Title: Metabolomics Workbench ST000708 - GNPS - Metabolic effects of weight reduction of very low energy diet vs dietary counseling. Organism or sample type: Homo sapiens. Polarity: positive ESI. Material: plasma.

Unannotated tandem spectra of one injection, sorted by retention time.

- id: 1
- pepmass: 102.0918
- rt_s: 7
mz         Rel. Int.
=====================
102.088    756
60.081     111
60.045     999

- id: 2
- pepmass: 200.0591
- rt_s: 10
mz         Rel. Int.
=====================
159.026    109
158.988    77
139.996    205
98.971     999
54.987     89

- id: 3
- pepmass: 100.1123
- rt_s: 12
mz         Rel. Int.
=====================
100.109    887
83.083     800
58.065     55
55.055     999
53.038     37

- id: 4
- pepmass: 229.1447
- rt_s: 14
mz         Rel. Int.
=====================
229.148    999
211.171    227
211.131    303
187.149    523
187.109    143
168.979    564
151.005    192
127.973    255
127.957    59
127.084    529
97.072     154
95.973     459
55.055     77
54.949     77

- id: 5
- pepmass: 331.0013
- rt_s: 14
mz         Rel. Int.
=====================
330.997    655
314.188    62
314.152    129
289.925    59
286.979    59
271.000    76
270.904    153
254.993    74
253.013    139
252.995    203
228.845    70
176.987    297
174.992    276
150.027    124
149.023    234
98.984     999
92.060     106
91.054     199

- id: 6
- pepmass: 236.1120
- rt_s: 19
mz         Rel. Int.
=====================
219.107    34
219.078    105
194.120    32
194.080    85
180.097    62
176.005    42
175.903    36
159.058    999
134.983    102
134.880    90
115.953    92
113.055    51
98.972     104
74.929     105

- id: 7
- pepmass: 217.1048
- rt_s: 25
mz         Rel. Int.
=====================
217.105    999
157.020    160
135.000    377
111.049    19
105.088    19
98.976     251

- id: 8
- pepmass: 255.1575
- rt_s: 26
mz         Rel. Int.
=====================
240.092    706
238.098    787
237.195    707
227.114    999
227.082    653
225.097    383
213.094    558
213.066    447
209.095    295
195.146    356
184.096    613
183.091    276
183.082    690
181.106    412
181.082    402
179.111    546
178.084    666
160.074    419

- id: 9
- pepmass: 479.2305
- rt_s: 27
mz         Rel. Int.
=====================
479.230    999
419.103    175

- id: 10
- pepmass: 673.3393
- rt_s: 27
mz         Rel. Int.
=====================
673.335    999
641.264    150
610.892    63
581.256    224

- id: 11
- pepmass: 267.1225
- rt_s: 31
mz         Rel. Int.
=====================
267.119    914
249.112    53
225.094    50
189.155    92
169.117    44
147.069    380
141.084    159
129.053    304
121.063    999
111.044    264
98.991     67
98.981     100
93.072     403
91.052     271
83.051     61
69.032     316
61.033     78
57.036     101

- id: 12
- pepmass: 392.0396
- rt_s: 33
mz         Rel. Int.
=====================
376.278    193
376.262    580
375.245    300
374.240    43
314.925    79
271.975    73
271.940    999
229.933    34
150.030    190
149.026    122
98.975     44
